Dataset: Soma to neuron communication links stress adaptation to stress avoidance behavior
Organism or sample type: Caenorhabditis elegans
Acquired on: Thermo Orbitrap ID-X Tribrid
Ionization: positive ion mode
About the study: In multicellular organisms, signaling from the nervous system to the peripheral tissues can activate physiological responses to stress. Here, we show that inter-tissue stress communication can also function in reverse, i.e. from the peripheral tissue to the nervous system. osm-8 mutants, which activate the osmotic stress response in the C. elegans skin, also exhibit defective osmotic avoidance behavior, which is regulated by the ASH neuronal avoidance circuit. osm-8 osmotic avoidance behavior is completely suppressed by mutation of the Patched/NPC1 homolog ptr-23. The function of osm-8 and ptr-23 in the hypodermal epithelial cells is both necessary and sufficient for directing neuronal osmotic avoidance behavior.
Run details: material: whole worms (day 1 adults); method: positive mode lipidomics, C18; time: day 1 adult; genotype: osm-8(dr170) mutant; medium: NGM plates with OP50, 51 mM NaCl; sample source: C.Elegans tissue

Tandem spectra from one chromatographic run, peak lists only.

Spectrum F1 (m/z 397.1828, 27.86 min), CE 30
201.611 <91> 333.907 <98> 350.537 <100>

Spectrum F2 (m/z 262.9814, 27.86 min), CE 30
104.992 <100> 127.075 <29> 132.137 <39> 245.886 <22>

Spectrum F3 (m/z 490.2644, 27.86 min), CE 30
88.112 <100> 291.693 <27> 328.939 <25> 383.980 <28>

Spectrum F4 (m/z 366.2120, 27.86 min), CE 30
64.265 <84> 79.465 <100> 98.128 <82> 282.517 <96>

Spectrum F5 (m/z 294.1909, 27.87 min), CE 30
67.806 <78> 112.906 <87> 132.958 <83> 141.398 <87> 146.887 <100> 189.545 <88> 219.605 <93>

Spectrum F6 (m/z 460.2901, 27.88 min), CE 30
59.061 <52> 88.112 <100> 94.949 <41> 97.065 <57> 119.086 <43> 197.000 <44> 236.911 <51> 364.078 <51> 403.357 <47>

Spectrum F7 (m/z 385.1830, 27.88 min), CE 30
88.112 <82> 97.065 <75> 109.065 <66> 123.043 <100> 137.058 <61> 385.182 <60>

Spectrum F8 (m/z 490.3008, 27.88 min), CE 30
59.060 <29> 88.112 <100> 97.065 <22> 400.016 <22>

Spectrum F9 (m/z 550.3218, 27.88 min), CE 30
65.063 <92> 65.304 <84> 300.886 <92> 396.144 <100>

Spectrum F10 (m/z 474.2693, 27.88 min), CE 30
51.059 <35> 55.980 <37> 59.060 <37> 74.097 <47> 88.112 <100> 222.074 <36>

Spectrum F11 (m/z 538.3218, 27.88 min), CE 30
73.957 <70> 97.065 <100> 236.080 <72> 413.313 <73>

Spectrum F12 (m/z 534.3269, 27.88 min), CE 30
65.566 <62> 80.017 <59> 88.112 <100> 113.619 <54> 348.929 <59>
